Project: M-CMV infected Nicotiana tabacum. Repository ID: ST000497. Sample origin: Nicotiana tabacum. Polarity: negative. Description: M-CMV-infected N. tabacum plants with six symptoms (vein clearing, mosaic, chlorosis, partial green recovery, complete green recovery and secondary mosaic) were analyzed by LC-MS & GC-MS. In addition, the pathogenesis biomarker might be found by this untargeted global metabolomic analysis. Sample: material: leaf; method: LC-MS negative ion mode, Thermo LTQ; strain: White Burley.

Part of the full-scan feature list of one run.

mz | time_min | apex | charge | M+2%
301.3 | 5.22 | 3.3e3 | - | -
455.5 | 5.22 | 3.1e3 | - | -
369.4 | 5.22 | 2.7e3 | - | -
696.6 | 5.22 | 2.6e3 | - | -
860.9 | 5.22 | 2.5e3 | 1 | -
632.5 | 5.22 | 2.4e3 | - | -
460.5 | 5.22 | 2.2e3 | - | -
376.5 | 5.22 | 1.5e3 | - | -
774.4 | 5.22 | 1.5e3 | - | -
370.5 | 5.22 | 1.3e3 | - | -
489.3 | 5.22 | 1.3e3 | - | -
817.9 | 5.22 | 1.3e3 | - | -
454.5 | 5.22 | 1.1e3 | - | -
466.6 | 5.22 | 1.1e3 | - | -
289.3 | 5.22 | 1.1e3 | - | -
85.1 | 5.22 | 1.1e3 | - | -
763.5 | 5.22 | 8.8e2 | - | -
665.4 | 5.22 | 8.6e2 | - | -
577.4 | 5.22 | 7.4e2 | - | -
777.5 | 5.22 | 1.6e3 | - | -
451.5 | 5.22 | 1.5e3 | - | -
391.3 | 5.22 | 1.3e3 | - | -
506.7 | 5.22 | 1.2e3 | - | -
549.3 | 5.22 | 9.9e2 | - | -
319.4 | 5.23 | 5.3e3 | - | -
698.9 | 5.23 | 3.2e3 | - | -
270.4 | 5.23 | 2.7e3 | - | -
221.3 | 5.23 | 2.3e3 | - | -
446.7 | 5.23 | 2.1e3 | - | -
211.2 | 5.23 | 1.5e3 | - | -
756.6 | 5.23 | 1.3e3 | - | -
750.7 | 5.23 | 8.6e2 | - | -
748.7 | 5.23 | 8.4e2 | - | -
195.3 | 5.23 | 8.1e2 | - | -
259.3 | 5.23 | 7.2e2 | - | -
657.2 | 5.24 | 5.1e3 | 1 | -
537.2 | 5.24 | 4.9e3 | - | -
254.6 | 5.24 | 2.8e3 | - | -
667.3 | 5.24 | 2.7e3 | - | -
473.5 | 5.24 | 2.1e3 | - | -
668.3 | 5.24 | 1.9e3 | - | -
701.3 | 5.24 | 1.9e3 | - | -
595.3 | 5.24 | 1.6e3 | - | -
469.5 | 5.24 | 1.4e3 | - | -
557.5 | 5.24 | 1.3e3 | - | -
956.4 | 5.24 | 1.3e3 | - | -
951.6 | 5.24 | 6.6e2 | - | -
683.8 | 5.25 | 5.3e3 | 1 | -
643.4 | 5.25 | 3.3e3 | - | -
427.6 | 5.25 | 2.9e3 | - | -
488.8 | 5.25 | 1.8e3 | - | -
667.7 | 5.25 | 1.7e3 | - | -
667.0 | 5.25 | 1.6e3 | - | -
160.3 | 5.25 | 1.5e3 | - | -
465.4 | 5.25 | 1.5e3 | - | -
919.3 | 5.25 | 1.4e3 | - | -
553.4 | 5.25 | 1.4e3 | - | -
737.7 | 5.25 | 1.3e3 | - | -
860.2 | 5.25 | 1.3e3 | - | -
664.7 | 5.25 | 1.3e3 | - | -
477.4 | 5.25 | 1.1e3 | - | -
869.6 | 5.25 | 1.0e3 | - | -
478.6 | 5.25 | 9.9e2 | - | -
808.7 | 5.25 | 9.4e2 | - | -
807.6 | 5.25 | 8.7e2 | - | -
918.6 | 5.25 | 2.0e3 | - | -
144.2 | 5.25 | 2.0e3 | - | -
154.2 | 5.25 | 7.0e2 | - | -
529.4 | 5.26 | 3.8e3 | - | -
625.4 | 5.26 | 1.4e3 | - | -
796.8 | 5.26 | 1.3e3 | - | -
359.3 | 5.27 | 5.2e3 | - | -
338.6 | 5.27 | 3.4e3 | - | -
745.5 | 5.27 | 2.3e3 | - | -
363.2 | 5.27 | 2.2e3 | - | -
356.4 | 5.27 | 2.1e3 | - | -
394.3 | 5.27 | 2.1e3 | - | -
779.3 | 5.27 | 2.0e3 | - | -
563.3 | 5.27 | 1.8e3 | - | -
652.6 | 5.27 | 1.5e3 | - | -
823.6 | 5.27 | 1.3e3 | - | -
232.2 | 5.27 | 1.3e3 | - | -
587.5 | 5.27 | 1.2e3 | - | -
523.3 | 5.27 | 1.1e3 | - | -
303.3 | 5.27 | 1.0e3 | - | -
501.5 | 5.27 | 1.0e3 | - | -
539.3 | 5.27 | 8.5e2 | - | -
355.3 | 5.28 | 4.9e3 | - | -
428.7 | 5.28 | 1.9e3 | - | -
624.7 | 5.28 | 1.2e3 | - | -
971.6 | 5.28 | 1.2e3 | - | -
562.6 | 5.28 | 1.0e3 | - | -
961.1 | 5.29 | 4.2e3 | 1 | -
360.4 | 5.29 | 4.0e3 | - | -
597.5 | 5.29 | 3.2e3 | - | -
886.5 | 5.29 | 2.5e3 | - | -
362.4 | 5.29 | 1.9e3 | - | -
531.4 | 5.29 | 9.6e2 | - | -
725.7 | 5.29 | 4.5e3 | - | -
960.5 | 5.29 | 3.8e3 | - | -
361.3 | 5.29 | 3.3e3 | - | -
365.4 | 5.29 | 3.0e3 | - | -
625.8 | 5.29 | 3.0e3 | - | -
233.3 | 5.29 | 2.9e3 | - | -
358.3 | 5.29 | 2.3e3 | - | -
509.2 | 5.29 | 2.2e3 | - | -
609.4 | 5.29 | 1.4e3 | - | -
291.3 | 5.30 | 4.3e3 | - | -
741.5 | 5.30 | 3.3e3 | 1 | -
292.7 | 5.30 | 2.2e3 | - | -
141.1 | 5.30 | 1.6e3 | - | -
368.4 | 5.30 | 1.4e3 | - | -
421.3 | 5.30 | 1.2e3 | - | -
471.4 | 5.30 | 1.0e3 | - | -
733.7 | 5.30 | 9.7e2 | - | -
729.5 | 5.30 | 7.9e2 | - | -
243.3 | 5.31 | 4.7e3 | 1 | -
237.4 | 5.31 | 3.9e3 | - | -
225.3 | 5.31 | 3.8e3 | - | -
398.5 | 5.31 | 3.7e3 | - | -
681.0 | 5.31 | 3.4e3 | - | -
672.4 | 5.31 | 2.4e3 | - | -
876.5 | 5.31 | 2.0e3 | - | -
870.4 | 5.31 | 1.6e3 | - | -
806.4 | 5.31 | 1.5e3 | - | -
583.6 | 5.31 | 1.4e3 | - | -
681.3 | 5.31 | 4.2e3 | 1 | -
525.4 | 5.31 | 3.2e3 | - | -
675.4 | 5.31 | 2.9e3 | - | -
673.4 | 5.31 | 2.6e3 | - | -
573.4 | 5.31 | 2.6e3 | - | -
282.5 | 5.31 | 2.2e3 | - | -
94.1 | 5.31 | 2.2e3 | - | -
526.7 | 5.31 | 2.2e3 | - | -
683.3 | 5.31 | 1.9e3 | - | -
674.6 | 5.31 | 1.9e3 | - | -
392.6 | 5.31 | 1.7e3 | - | -
911.3 | 5.31 | 1.7e3 | - | -
555.5 | 5.31 | 1.4e3 | - | -
797.8 | 5.31 | 1.1e3 | - | -
652.9 | 5.32 | 3.4e3 | - | -
947.9 | 5.32 | 3.3e3 | - | -
766.7 | 5.32 | 2.0e3 | - | -
545.5 | 5.32 | 1.8e3 | - | -
413.3 | 5.33 | 3.7e3 | - | -
305.4 | 5.33 | 2.5e3 | - | -
702.6 | 5.33 | 2.1e3 | 1 | -
943.5 | 5.33 | 1.9e3 | - | -
749.6 | 5.33 | 1.5e3 | - | -
175.1 | 5.33 | 1.3e3 | - | -
599.5 | 5.34 | 4.6e3 | - | -
527.5 | 5.34 | 3.6e3 | - | -
172.4 | 5.34 | 3.3e3 | - | -
845.6 | 5.34 | 3.2e3 | 1 | -
859.7 | 5.34 | 1.9e3 | - | -
584.4 | 5.34 | 1.8e3 | - | -
207.2 | 5.34 | 1.8e3 | - | -
306.4 | 5.34 | 1.8e3 | - | -
959.3 | 5.34 | 1.8e3 | - | -
840.9 | 5.34 | 1.5e3 | - | -
571.6 | 5.34 | 1.5e3 | - | -
523.6 | 5.34 | 9.4e2 | - | -
540.6 | 5.34 | 5.3e3 | - | -
676.6 | 5.34 | 4.1e3 | - | -
399.3 | 5.34 | 4.0e3 | - | -
756.9 | 5.34 | 3.4e3 | - | -
598.1 | 5.34 | 3.3e3 | - | -
485.5 | 5.34 | 2.9e3 | - | -
611.4 | 5.34 | 2.7e3 | - | -
335.5 | 5.34 | 2.6e3 | - | -
525.7 | 5.34 | 2.4e3 | - | -
668.6 | 5.34 | 2.2e3 | - | -
457.6 | 5.34 | 1.9e3 | - | -
755.7 | 5.34 | 1.9e3 | - | -
863.1 | 5.34 | 1.8e3 | - | -
489.5 | 5.34 | 1.8e3 | 1 | -
512.6 | 5.34 | 1.6e3 | - | -
280.5 | 5.34 | 1.5e3 | - | -
869.5 | 5.34 | 1.4e3 | - | -
852.9 | 5.34 | 1.4e3 | - | -
883.3 | 5.34 | 1.3e3 | - | -
416.4 | 5.34 | 1.2e3 | - | -
188.3 | 5.34 | 9.1e2 | - | -
604.6 | 5.35 | 4.6e3 | 1 | -
474.5 | 5.35 | 2.9e3 | - | -
743.1 | 5.35 | 2.7e3 | - | -
804.8 | 5.35 | 2.0e3 | - | -
895.5 | 5.35 | 2.0e3 | - | -
585.5 | 5.35 | 1.8e3 | - | -
987.6 | 5.35 | 1.6e3 | - | -
890.5 | 5.35 | 1.6e3 | - | -
681.7 | 5.35 | 1.4e3 | - | -
439.4 | 5.35 | 1.3e3 | - | -
851.7 | 5.35 | 1.3e3 | - | -
867.6 | 5.35 | 1.3e3 | - | -
116.1 | 5.35 | 1.2e3 | - | -
323.4 | 5.36 | 5.2e3 | - | -
843.7 | 5.36 | 4.6e3 | - | -
647.7 | 5.36 | 2.9e3 | - | -
324.4 | 5.36 | 2.0e3 | - | -
408.7 | 5.36 | 1.9e3 | - | -
855.5 | 5.36 | 1.5e3 | - | -
377.4 | 5.36 | 1.2e3 | - | -
472.6 | 5.36 | 1.2e3 | - | -
501.4 | 5.36 | 1.2e3 | - | -
944.6 | 5.36 | 9.5e2 | - | -
781.6 | 5.37 | 2.8e3 | - | -
774.1 | 5.37 | 2.6e3 | - | -
631.6 | 5.37 | 2.4e3 | - | -
389.2 | 5.37 | 2.0e3 | - | -
670.4 | 5.37 | 1.9e3 | - | -
453.4 | 5.37 | 1.8e3 | - | -
128.1 | 5.37 | 1.5e3 | - | -
391.3 | 5.37 | 1.5e3 | - | -
857.7 | 5.37 | 1.5e3 | - | -
567.6 | 5.37 | 1.3e3 | - | -
366.4 | 5.37 | 1.2e3 | - | -
575.5 | 5.37 | 9.9e2 | - | -
648.8 | 5.37 | 5.1e3 | 1 | -
239.4 | 5.37 | 4.6e3 | - | -
792.8 | 5.37 | 2.0e3 | - | -
600.6 | 5.37 | 2.0e3 | - | -
972.7 | 5.37 | 1.8e3 | - | -
191.2 | 5.37 | 1.2e3 | - | -
511.5 | 5.38 | 4.5e3 | - | -
586.6 | 5.38 | 4.5e3 | - | -
847.1 | 5.38 | 4.3e3 | - | -
645.0 | 5.38 | 3.5e3 | - | -
263.4 | 5.38 | 3.5e3 | - | -
587.6 | 5.38 | 3.1e3 | - | -
780.5 | 5.38 | 2.6e3 | - | -
737.6 | 5.38 | 2.3e3 | - | -
795.1 | 5.38 | 2.1e3 | - | -
864.5 | 5.38 | 2.0e3 | - | -
141.1 | 5.38 | 1.8e3 | - | -
797.0 | 5.38 | 1.5e3 | - | -
352.3 | 5.39 | 3.9e3 | - | -
853.7 | 5.39 | 2.9e3 | - | -
844.8 | 5.39 | 2.7e3 | - | -
633.7 | 5.39 | 2.1e3 | - | -
665.8 | 5.39 | 2.0e3 | - | -
106.3 | 5.39 | 3.7e3 | - | -
413.0 | 5.39 | 3.6e3 | - | -
729.6 | 5.39 | 3.1e3 | - | -
803.5 | 5.39 | 2.1e3 | - | -
569.6 | 5.39 | 2.1e3 | - | -
305.3 | 5.39 | 1.3e3 | - | -
591.4 | 5.39 | 1.2e3 | - | -
739.6 | 5.40 | 4.3e3 | - | -
729.7 | 5.40 | 2.7e3 | - | -
624.0 | 5.40 | 1.8e3 | - | -
376.5 | 5.40 | 1.4e3 | - | -
168.2 | 5.40 | 1.2e3 | - | -
351.3 | 5.41 | 5.1e3 | - | -
396.7 | 5.41 | 4.0e3 | - | -
393.3 | 5.41 | 2.2e3 | - | -
757.7 | 5.41 | 2.1e3 | - | -
691.5 | 5.41 | 1.8e3 | 1 | -
756.7 | 5.41 | 1.5e3 | - | -
544.6 | 5.41 | 1.2e3 | - | -
770.8 | 5.41 | 5.1e3 | - | -
529.6 | 5.41 | 4.2e3 | - | -
848.5 | 5.41 | 3.2e3 | - | -
639.7 | 5.41 | 3.1e3 | - | -
651.4 | 5.41 | 2.2e3 | - | -
280.4 | 5.41 | 1.5e3 | - | -
865.6 | 5.41 | 1.4e3 | - | -
232.2 | 5.41 | 1.3e3 | - | -
538.5 | 5.41 | 1.2e3 | - | -
679.6 | 5.41 | 1.1e3 | - | -
411.8 | 5.42 | 4.4e3 | - | -
911.5 | 5.42 | 4.4e3 | - | -
809.7 | 5.42 | 4.1e3 | - | -
707.6 | 5.42 | 4.1e3 | - | -
811.6 | 5.42 | 3.6e3 | 1 | -
652.4 | 5.42 | 3.6e3 | - | -
810.7 | 5.42 | 3.5e3 | - | -
491.2 | 5.42 | 3.2e3 | - | -
741.7 | 5.42 | 2.9e3 | - | -
890.4 | 5.42 | 2.7e3 | - | -
609.4 | 5.42 | 2.6e3 | - | -
419.6 | 5.42 | 2.4e3 | - | -
172.4 | 5.42 | 2.2e3 | - | -
855.6 | 5.42 | 2.2e3 | - | -
743.7 | 5.42 | 2.0e3 | - | -
956.2 | 5.42 | 1.8e3 | - | -
680.8 | 5.42 | 1.7e3 | - | -
918.8 | 5.42 | 1.3e3 | - | -
169.2 | 5.42 | 1.3e3 | - | -
963.6 | 5.42 | 1.2e3 | - | -
382.6 | 5.42 | 1.2e3 | - | -
139.1 | 5.42 | 1.2e3 | - | -
153.1 | 5.42 | 1.2e3 | - | -
477.5 | 5.43 | 3.6e3 | - | -
380.4 | 5.43 | 3.2e3 | - | -
995.0 | 5.43 | 2.8e3 | - | -
315.3 | 5.43 | 2.6e3 | - | -
530.6 | 5.43 | 2.6e3 | - | -
693.6 | 5.43 | 2.4e3 | - | -
624.7 | 5.43 | 2.3e3 | - | -
219.3 | 5.43 | 2.3e3 | - | -
226.3 | 5.43 | 1.9e3 | - | -
985.8 | 5.43 | 1.8e3 | - | -
181.1 | 5.43 | 1.5e3 | - | -
672.7 | 5.44 | 3.2e3 | - | -
512.6 | 5.44 | 2.1e3 | - | -
479.5 | 5.44 | 1.7e3 | - | -
338.7 | 5.44 | 4.0e3 | - | -
806.7 | 5.44 | 2.9e3 | - | -
815.6 | 5.44 | 1.5e3 | - | -
201.2 | 5.44 | 1.3e3 | - | -
893.7 | 5.44 | 1.3e3 | - | -
892.6 | 5.44 | 1.3e3 | - | -
455.4 | 5.45 | 4.3e3 | - | -
956.4 | 5.45 | 4.2e3 | - | -
877.7 | 5.45 | 3.2e3 | - | -
429.3 | 5.45 | 3.0e3 | - | -
767.6 | 5.45 | 2.9e3 | - | -
822.6 | 5.45 | 2.8e3 | - | -
838.7 | 5.45 | 2.4e3 | - | -
782.9 | 5.45 | 2.3e3 | - | -
769.6 | 5.45 | 2.3e3 | - | -
580.5 | 5.45 | 2.1e3 | - | -
649.6 | 5.45 | 1.9e3 | - | -
856.6 | 5.45 | 1.6e3 | - | -
587.4 | 5.45 | 1.2e3 | - | -
362.5 | 5.45 | 1.0e3 | - | -
262.4 | 5.46 | 4.7e3 | 1 | -
927.6 | 5.46 | 4.5e3 | 1 | -
836.7 | 5.46 | 2.7e3 | 1 | -
451.7 | 5.46 | 1.5e3 | - | -
454.6 | 5.46 | 1.4e3 | - | -
369.4 | 5.47 | 4.4e3 | - | -
940.6 | 5.47 | 3.9e3 | - | -
722.7 | 5.47 | 3.6e3 | - | -
708.8 | 5.47 | 3.6e3 | - | -
754.5 | 5.47 | 3.3e3 | - | -
473.5 | 5.47 | 2.6e3 | - | -
813.9 | 5.47 | 2.5e3 | - | -
180.2 | 5.47 | 2.3e3 | - | -
627.5 | 5.47 | 2.3e3 | - | -
904.8 | 5.47 | 1.6e3 | - | -
851.7 | 5.47 | 1.2e3 | - | -
585.6 | 5.47 | 1.1e3 | - | -
710.7 | 5.47 | 5.2e3 | - | -
981.4 | 5.47 | 4.6e3 | 1 | -
765.7 | 5.47 | 4.4e3 | - | -
407.4 | 5.47 | 3.7e3 | - | -
303.4 | 5.47 | 3.6e3 | - | -
282.4 | 5.47 | 2.2e3 | - | -
824.7 | 5.47 | 1.9e3 | 1 | -
650.7 | 5.47 | 1.8e3 | - | -
384.7 | 5.47 | 1.6e3 | - | -
827.7 | 5.47 | 1.5e3 | - | -
130.1 | 5.47 | 1.2e3 | - | -
457.5 | 5.48 | 5.4e3 | 1 | -
342.6 | 5.48 | 3.7e3 | - | -
406.5 | 5.48 | 3.6e3 | - | -
783.6 | 5.48 | 3.4e3 | 1 | -
538.6 | 5.48 | 3.3e3 | - | -
839.6 | 5.48 | 2.9e3 | - | -
813.5 | 5.48 | 1.7e3 | - | -
821.7 | 5.49 | 5.5e3 | - | -
343.4 | 5.49 | 4.9e3 | - | -
859.6 | 5.49 | 3.4e3 | - | -
615.6 | 5.49 | 3.1e3 | - | -
557.5 | 5.49 | 2.3e3 | - | -
883.7 | 5.49 | 1.9e3 | - | -
144.2 | 5.49 | 1.9e3 | - | -
177.2 | 5.49 | 1.7e3 | - | -
900.0 | 5.49 | 1.2e3 | - | -
911.4 | 5.49 | 4.1e3 | - | -
920.6 | 5.49 | 2.4e3 | - | -
891.7 | 5.49 | 2.3e3 | - | -
264.3 | 5.49 | 1.8e3 | - | -
182.2 | 5.49 | 1.3e3 | - | -
952.4 | 5.50 | 3.4e3 | - | -
983.4 | 5.50 | 3.0e3 | - | -
370.6 | 5.50 | 2.6e3 | - | -
249.3 | 5.50 | 2.6e3 | - | -
463.5 | 5.50 | 2.4e3 | - | -
980.5 | 5.50 | 1.4e3 | - | -
962.1 | 5.50 | 1.4e3 | - | -
797.6 | 5.51 | 4.4e3 | 1 | -
912.8 | 5.51 | 3.7e3 | - | -
943.4 | 5.51 | 3.6e3 | - | -
415.4 | 5.51 | 2.9e3 | - | -
427.5 | 5.51 | 2.9e3 | - | -
757.7 | 5.51 | 2.8e3 | - | -
172.4 | 5.51 | 2.7e3 | - | -
671.6 | 5.51 | 2.5e3 | - | -
422.5 | 5.51 | 2.4e3 | - | -
392.5 | 5.51 | 2.3e3 | - | -
319.6 | 5.51 | 2.1e3 | - | -
840.6 | 5.51 | 1.9e3 | - | -
807.7 | 5.52 | 4.1e3 | - | -
815.9 | 5.52 | 3.8e3 | - | -
766.7 | 5.52 | 3.3e3 | - | -
879.6 | 5.52 | 2.8e3 | - | -
486.6 | 5.52 | 2.7e3 | - | -
